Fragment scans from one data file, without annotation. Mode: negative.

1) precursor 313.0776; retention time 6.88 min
59.013 (2), 74.989 (18), 91.021 (100), 92.019 (2), 93.000 (7), 251.239 (18), 295.226 (24)

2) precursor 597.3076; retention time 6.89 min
53.919 (3), 78.958 (15), 96.968 (3), 152.995 (21), 241.012 (11), 281.247 (24), 282.251 (3), 315.051 (3), 485.282 (100), 486.282 (19), 597.303 (3)

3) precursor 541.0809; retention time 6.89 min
78.958 (100), 91.021 (4), 96.968 (44), 149.009 (4), 152.995 (2), 165.039 (3), 170.988 (4), 223.026 (14), 226.997 (27), 255.232 (4), 301.016 (3)

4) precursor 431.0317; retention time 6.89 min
59.013 (5), 78.958 (29), 79.956 (4), 80.964 (5), 89.042 (47), 96.959 (3), 96.968 (6), 149.009 (65), 150.007 (3), 152.995 (3), 226.997 (15), 266.964 (16), 268.941 (3), 282.996 (100), 283.058 (10), 283.995 (11), 301.005 (20), 398.973 (57), 399.967 (10), 415.006 (5), 416.980 (3), 431.036 (5)

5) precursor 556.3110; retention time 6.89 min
59.013 (13), 61.987 (15), 78.958 (19), 152.994 (6), 168.043 (5), 224.070 (10), 225.071 (2), 242.080 (3), 255.232 (35), 256.237 (45), 257.240 (8), 281.246 (100), 282.252 (12), 331.266 (5), 481.311 (2), 506.323 (3)

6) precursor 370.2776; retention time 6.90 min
59.013 (3), 78.958 (11), 80.964 (3), 83.050 (4), 89.042 (20), 116.927 (4), 149.009 (35), 223.026 (100), 339.002 (4)

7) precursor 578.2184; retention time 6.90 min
78.958 (96), 96.968 (9), 99.925 (11), 100.933 (6), 114.948 (10), 115.920 (14), 116.927 (7), 141.959 (22), 150.979 (7), 152.995 (100), 163.895 (6), 164.905 (6), 178.884 (13), 179.892 (23), 180.900 (10), 181.907 (7), 196.893 (38), 205.930 (8), 235.916 (11), 236.924 (5), 279.232 (23), 281.246 (36)

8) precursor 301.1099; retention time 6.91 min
78.958 (100), 79.956 (2), 221.153 (17), 282.996 (3), 284.990 (3), 301.112 (12)

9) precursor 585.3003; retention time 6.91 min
59.013 (20), 61.987 (21), 78.958 (100), 89.023 (3), 96.968 (6), 143.045 (2), 152.995 (32), 168.043 (2), 224.070 (11), 226.997 (7), 228.973 (3), 241.012 (23), 269.249 (34), 270.253 (4), 286.963 (3), 315.046 (5), 405.279 (5), 473.277 (17), 474.284 (3), 499.256 (2), 510.499 (5), 511.502 (4)

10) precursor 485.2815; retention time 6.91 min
53.919 (3), 53.923 (1), 62.963 (2), 78.958 (2), 280.121 (1), 421.310 (1), 469.254 (3), 470.260 (1), 485.282 (100)

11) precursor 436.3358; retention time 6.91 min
74.023 (79), 75.030 (3), 78.958 (100), 122.000 (4), 140.011 (50), 152.995 (9), 196.038 (57), 237.221 (3), 239.238 (46), 240.242 (4), 375.228 (7), 392.350 (4), 436.339 (61)

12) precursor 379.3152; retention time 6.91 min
59.013 (1), 68.013 (1), 78.958 (6), 79.956 (1), 80.964 (1), 95.933 (1), 96.959 (14), 283.262 (3), 297.240 (1), 299.258 (2), 337.130 (1), 379.318 (100)

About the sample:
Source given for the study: Rattus norvegicus
MS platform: Thermo Q Exactive HF-X Orbitrap
This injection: method: negative ion mode, reversed phase HSS T3; material: Rat H9C2 cell line; chromatography: Reversed phase; ACQUITY UPLC HSS T3 (100 x 2.1mm,1.8um)
Dataset: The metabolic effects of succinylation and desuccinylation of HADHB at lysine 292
